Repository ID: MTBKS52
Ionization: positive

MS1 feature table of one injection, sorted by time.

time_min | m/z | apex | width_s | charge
6.33 | 433.140 | 6.1e0 | 5 | -
6.33 | 714.292 | 1.8e1 | 6 | -
6.33 | 149.950 | 5.2e0 | 9 | -
6.35 | 142.958 | 1.0e1 | 6 | -
6.36 | 479.163 | 1.3e1 | 3 | -
6.38 | 761.221 | 4.3e1 | 5 | 1
6.38 | 117.961 | 1.0e1 | 3 | -
6.38 | 241.880 | 7.1e0 | 8 | -
6.41 | 182.989 | 2.8e1 | 4 | -
6.41 | 184.982 | 1.2e1 | 5 | -
6.41 | 558.190 | 7.1e0 | 5 | -
6.43 | 185.987 | 2.2e1 | 10 | -
6.44 | 729.199 | 3.4e1 | 5 | -
6.46 | 112.517 | 8.1e0 | 4 | -
6.47 | 241.891 | 1.3e1 | 6 | -
6.48 | 127.973 | 5.1e0 | 5 | -
6.50 | 1123.086 | 4.1e0 | 4 | -
6.52 | 126.952 | 4.1e0 | 7 | -
6.54 | 112.961 | 1.1e1 | 10 | -
6.54 | 125.966 | 5.1e0 | 4 | -
6.54 | 204.970 | 4.1e0 | 4 | -
6.55 | 176.975 | 7.1e0 | 4 | -
6.55 | 110.021 | 2.6e1 | 22 | -
6.55 | 131.976 | 7.1e0 | 4 | -
6.55 | 982.809 | 4.1e0 | 5 | -
6.56 | 111.984 | 2.0e1 | 5 | -
6.57 | 102.091 | 2.7e1 | 6 | -
6.57 | 111.522 | 1.2e1 | 5 | -
6.58 | 102.017 | 5.1e0 | 5 | -
6.59 | 801.302 | 1.2e1 | 2 | -
6.60 | 186.964 | 3.3e1 | 6 | -
6.61 | 143.965 | 1.9e1 | 4 | -
6.61 | 303.892 | 1.1e1 | 6 | -
6.61 | 199.020 | 7.1e0 | 2 | -
6.61 | 107.078 | 5.1e0 | 6 | -
6.62 | 315.245 | 1.3e1 | 2 | -
6.62 | 159.975 | 1.3e1 | 3 | -
6.64 | 100.511 | 1.6e1 | 18 | -
6.64 | 149.955 | 9.2e0 | 7 | -
6.66 | 182.985 | 3.6e1 | 5 | -
6.66 | 112.966 | 1.1e1 | 5 | -
6.66 | 114.971 | 8.1e0 | 6 | -
6.66 | 100.014 | 5.9e0 | 6 | -
6.67 | 111.985 | 2.6e1 | 5 | -
6.68 | 102.094 | 2.8e1 | 36 | -
6.69 | 185.987 | 2.2e1 | 4 | -
6.69 | 115.964 | 1.7e1 | 10 | -
6.70 | 282.217 | 4.1e0 | 6 | -
6.71 | 159.966 | 1.1e1 | 3 | -
6.71 | 201.011 | 3.4e1 | 18 | -
6.71 | 101.506 | 5.1e0 | 5 | -
6.74 | 112.964 | 1.6e1 | 4 | -
6.74 | 113.021 | 8.8e0 | 3 | -
6.74 | 138.978 | 6.1e0 | 4 | -
6.75 | 186.964 | 3.7e1 | 5 | -
6.75 | 139.962 | 8.7e0 | 4 | -
6.77 | 110.518 | 6.1e0 | 3 | -
6.77 | 304.887 | 4.1e0 | 7 | -
6.80 | 182.990 | 3.2e1 | 5 | -
6.80 | 137.996 | 6.1e0 | 2 | -
6.81 | 165.986 | 7.1e0 | 4 | -
6.82 | 285.169 | 7.1e0 | 6 | -
6.83 | 110.511 | 4.1e0 | 4 | -
6.86 | 142.967 | 1.4e1 | 5 | -
6.86 | 223.989 | 5.1e0 | 4 | -
6.87 | 169.985 | 1.7e1 | 10 | -
6.87 | 137.964 | 5.1e0 | 4 | -
6.88 | 156.991 | 1.2e1 | 5 | -
6.88 | 158.001 | 7.5e0 | 3 | -
6.89 | 102.095 | 2.6e1 | 9 | -
6.89 | 304.895 | 4.1e0 | 4 | -
6.91 | 186.959 | 3.5e1 | 9 | -
6.94 | 111.518 | 1.1e1 | 7 | -
6.94 | 102.017 | 6.1e0 | 3 | -
6.95 | 599.306 | 4.1e1 | 3 | -
6.96 | 182.985 | 3.6e1 | 12 | -
6.96 | 102.091 | 2.5e1 | 6 | -
6.97 | 244.994 | 6.1e0 | 2 | -
6.98 | 155.003 | 4.2e1 | 4 | -
6.98 | 184.983 | 1.2e1 | 5 | -
6.98 | 143.962 | 1.1e1 | 4 | -
7.01 | 100.511 | 1.7e1 | 7 | -
7.01 | 155.973 | 5.1e0 | 4 | -
7.02 | 110.020 | 2.5e1 | 5 | -
7.02 | 115.967 | 2.0e1 | 5 | -
7.02 | 113.020 | 8.1e0 | 3 | -
7.02 | 127.974 | 5.5e0 | 5 | -
7.03 | 117.969 | 5.3e0 | 4 | -
7.03 | 110.517 | 4.1e0 | 4 | -
7.04 | 112.964 | 1.1e1 | 4 | -
7.04 | 313.907 | 5.1e0 | 5 | -
7.04 | 581.309 | 5.1e0 | 6 | -
7.06 | 186.962 | 4.0e1 | 5 | -
7.06 | 171.998 | 8.3e0 | 5 | -
7.08 | 201.009 | 3.1e1 | 11 | -
7.08 | 241.888 | 1.3e1 | 3 | -
7.08 | 159.970 | 1.3e1 | 5 | -
7.09 | 111.523 | 1.2e1 | 4 | -
7.09 | 117.961 | 1.0e1 | 4 | -
7.10 | 149.954 | 1.0e1 | 12 | -
7.10 | 156.003 | 4.9e0 | 4 | -
7.12 | 169.979 | 1.6e1 | 6 | -
7.12 | 362.142 | 1.2e1 | 5 | -
7.13 | 128.953 | 4.3e1 | 4 | -
7.13 | 213.154 | 1.8e1 | 3 | -
7.13 | 107.079 | 1.2e1 | 4 | -
7.13 | 135.118 | 1.0e1 | 5 | -
7.13 | 133.100 | 8.4e0 | 3 | -
7.14 | 149.134 | 3.6e1 | 6 | -
7.14 | 303.885 | 1.0e1 | 5 | -
7.14 | 140.971 | 7.1e0 | 6 | -
7.15 | 557.166 | 1.5e1 | 3 | -
7.15 | 102.037 | 4.5e0 | 10 | -
7.17 | 139.992 | 1.5e1 | 6 | -
7.17 | 158.005 | 8.1e0 | 3 | -
7.17 | 100.010 | 5.1e0 | 5 | -
7.18 | 383.149 | 3.1e1 | 6 | -
7.18 | 387.151 | 1.1e1 | 4 | -
7.18 | 101.072 | 6.1e0 | 5 | -
7.19 | 276.213 | 3.6e1 | 5 | -
7.19 | 182.985 | 2.6e1 | 4 | -
7.19 | 112.517 | 8.1e0 | 5 | -
7.20 | 155.000 | 4.0e1 | 5 | -
7.20 | 385.159 | 1.8e1 | 4 | -
7.20 | 137.993 | 7.1e0 | 4 | -
7.20 | 110.520 | 4.1e0 | 4 | -
7.21 | 111.984 | 2.4e1 | 10 | -
7.21 | 153.007 | 9.1e0 | 4 | -
7.23 | 100.016 | 5.1e0 | 6 | -
7.24 | 201.013 | 3.4e1 | 5 | -
7.25 | 159.965 | 1.6e1 | 5 | -
7.25 | 213.884 | 4.1e0 | 3 | -
7.26 | 111.520 | 1.1e1 | 16 | -
7.26 | 135.079 | 4.1e0 | 2 | -
7.26 | 112.519 | 6.1e0 | 9 | -
7.27 | 241.888 | 1.6e1 | 4 | -
7.28 | 201.010 | 3.1e1 | 4 | -
7.30 | 182.987 | 3.5e1 | 13 | -
7.30 | 528.161 | 2.0e1 | 4 | -
7.31 | 107.073 | 6.1e0 | 7 | -
7.33 | 115.964 | 1.6e1 | 4 | -
7.33 | 243.886 | 6.1e0 | 4 | -
7.35 | 143.962 | 1.8e1 | 11 | -
7.37 | 432.112 | 7.1e0 | 5 | -
7.37 | 126.961 | 6.3e0 | 4 | -
7.37 | 100.510 | 2.0e1 | 33 | -
7.37 | 112.962 | 1.3e1 | 7 | -
7.38 | 114.971 | 1.7e1 | 2 | -
7.38 | 396.233 | 8.1e0 | 4 | -
7.38 | 155.998 | 7.5e0 | 3 | -
7.39 | 113.016 | 7.1e0 | 4 | -
7.39 | 153.988 | 5.1e0 | 4 | -
7.40 | 110.523 | 4.1e0 | 5 | -
7.41 | 157.996 | 6.1e0 | 3 | -
7.42 | 103.098 | 5.1e0 | 9 | -
7.42 | 223.999 | 5.1e0 | 3 | -
7.42 | 269.177 | 4.1e0 | 3 | -
7.43 | 139.961 | 9.7e0 | 6 | -
7.43 | 321.905 | 4.1e0 | 4 | -
7.45 | 111.519 | 1.4e1 | 5 | -
7.45 | 126.963 | 8.4e0 | 8 | -
7.46 | 102.094 | 2.7e1 | 31 | -
7.47 | 238.074 | 1.2e1 | 4 | -
7.47 | 145.930 | 1.1e1 | 5 | -
7.47 | 114.969 | 1.1e1 | 6 | -
7.47 | 282.914 | 6.1e0 | 5 | -
7.48 | 147.117 | 2.1e1 | 7 | -
7.48 | 285.067 | 8.1e0 | 5 | -
7.48 | 186.959 | 4.0e1 | 14 | -
7.48 | 111.983 | 1.7e1 | 4 | -
7.48 | 112.966 | 9.4e0 | 5 | -
7.48 | 158.006 | 9.1e0 | 5 | -
7.49 | 147.122 | 2.0e1 | 9 | -
7.49 | 279.116 | 7.1e0 | 4 | -
7.50 | 155.000 | 3.4e1 | 6 | -
7.50 | 185.985 | 2.1e1 | 9 | -
7.50 | 111.523 | 1.5e1 | 5 | -
7.50 | 143.958 | 1.4e1 | 4 | -
7.51 | 115.969 | 2.4e1 | 8 | -
7.52 | 557.175 | 6.1e0 | 5 | -
7.53 | 114.973 | 1.3e1 | 6 | -
7.53 | 133.104 | 8.3e0 | 5 | -
7.54 | 128.033 | 4.1e0 | 6 | -
7.55 | 177.132 | 2.6e1 | 6 | -
7.55 | 267.073 | 2.2e1 | 5 | -
7.55 | 481.322 | 2.1e1 | 5 | -
7.55 | 159.121 | 1.9e1 | 4 | -
7.55 | 367.164 | 1.8e1 | 5 | -
7.55 | 100.017 | 6.1e0 | 3 | -
7.56 | 145.931 | 8.1e0 | 4 | -
7.57 | 241.893 | 1.3e1 | 6 | -
7.59 | 142.963 | 9.1e0 | 6 | -
7.60 | 159.979 | 1.2e1 | 4 | -
7.62 | 387.168 | 2.6e1 | 3 | -
7.62 | 185.989 | 2.0e1 | 5 | -
7.62 | 111.082 | 4.1e0 | 8 | -
7.63 | 143.962 | 1.6e1 | 3 | -
7.63 | 145.963 | 7.1e0 | 6 | -
7.64 | 125.091 | 5.1e0 | 7 | -
7.64 | 597.330 | 5.1e0 | 3 | -
7.64 | 115.078 | 8.1e0 | 6 | -
7.64 | 581.157 | 6.1e0 | 3 | -
7.65 | 237.146 | 2.3e1 | 6 | -
7.65 | 453.274 | 1.0e1 | 3 | -
7.66 | 601.322 | 2.7e1 | 4 | -
7.66 | 107.088 | 1.4e1 | 4 | -
7.66 | 536.155 | 1.2e1 | 3 | -
7.66 | 109.108 | 1.1e1 | 4 | -
7.67 | 186.966 | 2.4e1 | 3 | -
7.67 | 119.089 | 2.3e1 | 11 | -
7.67 | 133.100 | 2.1e1 | 4 | -
7.68 | 135.121 | 2.5e1 | 7 | -
7.68 | 600.331 | 1.6e1 | 5 | -
7.69 | 130.968 | 3.8e1 | 6 | -
7.69 | 362.290 | 7.1e0 | 3 | -
7.69 | 496.222 | 7.1e0 | 3 | -
7.70 | 111.524 | 1.0e1 | 6 | -
7.71 | 111.985 | 2.0e1 | 3 | -
7.71 | 112.515 | 6.1e0 | 4 | -
7.73 | 182.991 | 3.8e1 | 5 | -
7.73 | 113.020 | 8.1e0 | 4 | -
7.73 | 145.930 | 8.1e0 | 4 | -
7.75 | 182.985 | 3.7e1 | 3 | -
7.75 | 186.960 | 3.5e1 | 6 | -
7.75 | 121.106 | 1.2e1 | 7 | -
7.75 | 427.111 | 5.1e0 | 5 | -
7.75 | 183.993 | 5.1e0 | 4 | -
7.76 | 109.108 | 6.1e0 | 3 | -
7.76 | 165.991 | 5.7e0 | 3 | -
7.77 | 162.136 | 1.8e1 | 5 | -
7.80 | 158.011 | 9.5e0 | 5 | -
7.81 | 159.971 | 1.0e1 | 11 | -
7.82 | 111.985 | 2.1e1 | 6 | -
7.82 | 185.985 | 1.9e1 | 6 | -
7.83 | 169.986 | 1.3e1 | 5 | -
7.83 | 130.015 | 9.1e0 | 5 | -
7.83 | 112.516 | 8.3e0 | 3 | -
7.84 | 100.511 | 2.0e1 | 19 | -
7.84 | 139.998 | 1.4e1 | 10 | -
7.84 | 142.963 | 1.2e1 | 7 | -
7.85 | 149.959 | 7.3e0 | 5 | -
7.86 | 201.014 | 3.2e1 | 6 | -
7.86 | 171.990 | 1.1e1 | 5 | -
7.86 | 140.950 | 4.4e0 | 8 | -
7.86 | 125.967 | 4.1e0 | 3 | -
7.86 | 110.017 | 2.9e1 | 7 | -
7.87 | 312.127 | 9.1e0 | 8 | -
7.87 | 129.951 | 6.1e0 | 5 | -
7.88 | 682.283 | 1.9e1 | 6 | -
7.89 | 303.893 | 1.4e1 | 4 | -
7.90 | 531.292 | 3.3e1 | 5 | -
7.90 | 565.294 | 1.5e1 | 5 | -
7.90 | 608.311 | 1.0e1 | 3 | -
7.90 | 698.282 | 8.1e0 | 5 | -
7.91 | 185.989 | 2.0e1 | 3 | -
7.91 | 680.275 | 1.8e1 | 3 | -
7.91 | 184.986 | 1.3e1 | 5 | -
7.91 | 147.971 | 5.1e0 | 5 | -
7.91 | 512.263 | 4.1e0 | 3 | -
7.91 | 142.966 | 1.6e1 | 8 | -
7.92 | 186.959 | 2.9e1 | 3 | -
7.92 | 257.233 | 2.5e1 | 8 | -
7.94 | 231.060 | 7.1e0 | 4 | -
7.94 | 171.149 | 5.1e0 | 5 | -
7.94 | 110.524 | 4.1e0 | 9 | -
7.96 | 679.281 | 1.7e1 | 4 | -
7.97 | 568.326 | 2.6e1 | 5 | -
7.97 | 159.966 | 1.2e1 | 6 | -
7.97 | 155.004 | 4.1e1 | 5 | -
7.99 | 283.251 | 1.9e1 | 6 | -
7.99 | 111.522 | 1.1e1 | 2 | -
7.99 | 680.267 | 9.1e0 | 4 | -
7.99 | 311.113 | 7.1e0 | 2 | -
7.99 | 101.508 | 4.1e0 | 4 | -
7.99 | 127.041 | 4.1e0 | 8 | -
8.00 | 101.071 | 5.7e0 | 5 | -
8.02 | 531.290 | 2.4e1 | 8 | -
8.02 | 184.987 | 1.3e1 | 6 | -
8.02 | 112.968 | 1.3e1 | 3 | -
8.03 | 186.959 | 3.6e1 | 7 | -
8.03 | 139.990 | 2.4e1 | 10 | -
8.03 | 126.974 | 7.9e0 | 4 | -
8.05 | 241.891 | 2.0e1 | 5 | -
8.05 | 576.203 | 6.1e0 | 5 | -
8.06 | 110.020 | 3.2e1 | 44 | -
8.06 | 114.974 | 8.6e0 | 7 | -
8.06 | 273.231 | 7.1e0 | 4 | -
8.06 | 155.982 | 6.6e0 | 3 | -
8.07 | 156.010 | 4.1e0 | 7 | -
8.08 | 115.969 | 2.2e1 | 24 | -
8.08 | 185.987 | 1.8e1 | 4 | -
8.09 | 114.967 | 1.0e1 | 3 | -
8.11 | 139.963 | 1.1e1 | 5 | -
8.12 | 141.001 | 6.1e0 | 4 | -
8.12 | 113.025 | 5.1e0 | 6 | -
8.13 | 201.014 | 2.9e1 | 11 | -
8.13 | 111.989 | 1.7e1 | 7 | -
8.14 | 112.515 | 6.1e0 | 6 | -
8.14 | 153.991 | 5.1e0 | 4 | -
8.15 | 185.988 | 1.3e1 | 3 | -
8.15 | 110.521 | 5.1e0 | 4 | -
8.16 | 100.511 | 2.1e1 | 3 | -
8.16 | 112.964 | 1.3e1 | 7 | -
8.16 | 258.891 | 1.0e1 | 7 | -
8.16 | 165.991 | 6.1e0 | 5 | -
8.17 | 163.997 | 4.1e0 | 4 | -
8.19 | 125.969 | 5.1e0 | 7 | -
8.19 | 169.982 | 1.9e1 | 8 | -
8.19 | 158.009 | 1.1e1 | 6 | -
8.19 | 301.256 | 7.1e0 | 5 | -
8.20 | 182.992 | 3.9e1 | 7 | -
8.20 | 102.094 | 2.5e1 | 26 | -
8.20 | 112.520 | 8.1e0 | 4 | -
8.20 | 130.014 | 7.1e0 | 3 | -
8.20 | 391.277 | 6.1e0 | 4 | -
8.21 | 186.960 | 3.2e1 | 5 | -
8.21 | 100.510 | 2.1e1 | 11 | -
8.22 | 169.978 | 2.1e1 | 4 | -
8.23 | 113.018 | 8.1e0 | 6 | -
8.24 | 228.199 | 1.9e1 | 11 | -
8.24 | 100.012 | 7.3e0 | 5 | -
8.24 | 137.993 | 9.8e0 | 5 | -
8.26 | 111.984 | 2.4e1 | 14 | -
8.26 | 241.890 | 1.5e1 | 4 | -
8.26 | 110.517 | 4.1e0 | 4 | -
8.27 | 107.068 | 7.1e0 | 2 | -
8.28 | 143.964 | 2.2e1 | 10 | -
8.30 | 223.994 | 5.1e0 | 3 | -
8.30 | 208.972 | 5.1e0 | 4 | -
8.31 | 186.962 | 3.5e1 | 6 | -
8.31 | 185.989 | 1.9e1 | 3 | -
8.31 | 101.505 | 5.1e0 | 4 | -
8.32 | 140.957 | 8.1e0 | 3 | -
8.33 | 100.009 | 6.1e0 | 4 | -
8.34 | 110.524 | 5.4e0 | 3 | -
8.35 | 117.963 | 1.1e1 | 6 | -
8.35 | 101.074 | 5.1e0 | 2 | -
8.36 | 130.967 | 4.2e1 | 4 | -
8.36 | 169.974 | 1.6e1 | 4 | -
8.37 | 113.014 | 9.1e0 | 5 | -
8.38 | 185.992 | 1.7e1 | 2 | -
8.38 | 110.522 | 7.1e0 | 4 | -
8.39 | 171.995 | 1.2e1 | 3 | -
8.39 | 236.947 | 7.1e0 | 5 | -
8.41 | 143.003 | 5.1e0 | 3 | -
8.43 | 112.522 | 9.7e0 | 5 | -
8.44 | 115.969 | 2.0e1 | 15 | -
8.44 | 130.010 | 8.1e0 | 2 | -
8.44 | 129.958 | 6.1e0 | 3 | -
8.44 | 156.996 | 5.1e0 | 5 | -
8.44 | 102.132 | 5.1e0 | 5 | -
8.45 | 159.970 | 1.1e1 | 5 | -
8.45 | 158.004 | 1.0e1 | 6 | -
8.45 | 176.980 | 5.1e0 | 5 | -
8.46 | 111.520 | 1.8e1 | 5 | -
8.46 | 117.935 | 9.1e0 | 6 | -
8.46 | 110.018 | 2.9e1 | 8 | -
8.46 | 126.963 | 9.1e0 | 5 | -
8.47 | 184.989 | 1.5e1 | 7 | -
8.47 | 141.000 | 1.0e1 | 3 | -
8.49 | 156.973 | 9.1e0 | 7 | -
8.49 | 138.992 | 6.1e0 | 5 | -
8.51 | 112.518 | 9.1e0 | 4 | -
8.51 | 113.022 | 9.1e0 | 4 | -
8.51 | 137.985 | 6.1e0 | 4 | -
8.52 | 201.010 | 3.6e1 | 8 | -
8.52 | 117.964 | 8.1e0 | 8 | -
8.53 | 185.985 | 1.8e1 | 12 | -
8.56 | 165.989 | 7.1e0 | 5 | -
8.56 | 258.911 | 4.1e0 | 4 | -
8.57 | 112.962 | 1.3e1 | 8 | -
8.57 | 112.518 | 1.1e1 | 6 | -
8.58 | 111.985 | 2.2e1 | 4 | -
8.60 | 186.956 | 2.8e1 | 5 | -
8.60 | 100.007 | 5.1e0 | 7 | -
8.60 | 113.058 | 4.1e0 | 4 | -
8.62 | 114.977 | 9.1e0 | 5 | -
8.62 | 158.004 | 8.1e0 | 7 | -
8.63 | 163.996 | 4.1e0 | 7 | -
8.64 | 153.005 | 1.1e1 | 3 | -
8.64 | 100.012 | 1.0e1 | 6 | -
8.65 | 201.013 | 4.0e1 | 5 | -
8.66 | 111.983 | 2.4e1 | 5 | -
8.66 | 139.997 | 1.7e1 | 5 | -
8.66 | 110.520 | 7.1e0 | 9 | -
8.68 | 112.523 | 1.6e1 | 3 | -
8.68 | 115.967 | 1.8e1 | 12 | -
8.69 | 100.514 | 1.8e1 | 4 | -
8.69 | 117.969 | 7.1e0 | 4 | -
8.70 | 185.991 | 1.4e1 | 3 | -
8.70 | 259.892 | 4.1e0 | 6 | -
8.71 | 114.967 | 1.2e1 | 3 | -
8.73 | 139.994 | 1.8e1 | 3 | -
8.73 | 165.992 | 5.1e0 | 4 | -
8.73 | 127.974 | 4.1e0 | 3 | -
8.74 | 143.961 | 1.9e1 | 10 | -
8.74 | 100.510 | 1.7e1 | 6 | -
8.74 | 107.073 | 8.1e0 | 6 | -
8.74 | 199.988 | 7.5e0 | 4 | -
8.74 | 113.061 | 5.1e0 | 3 | -
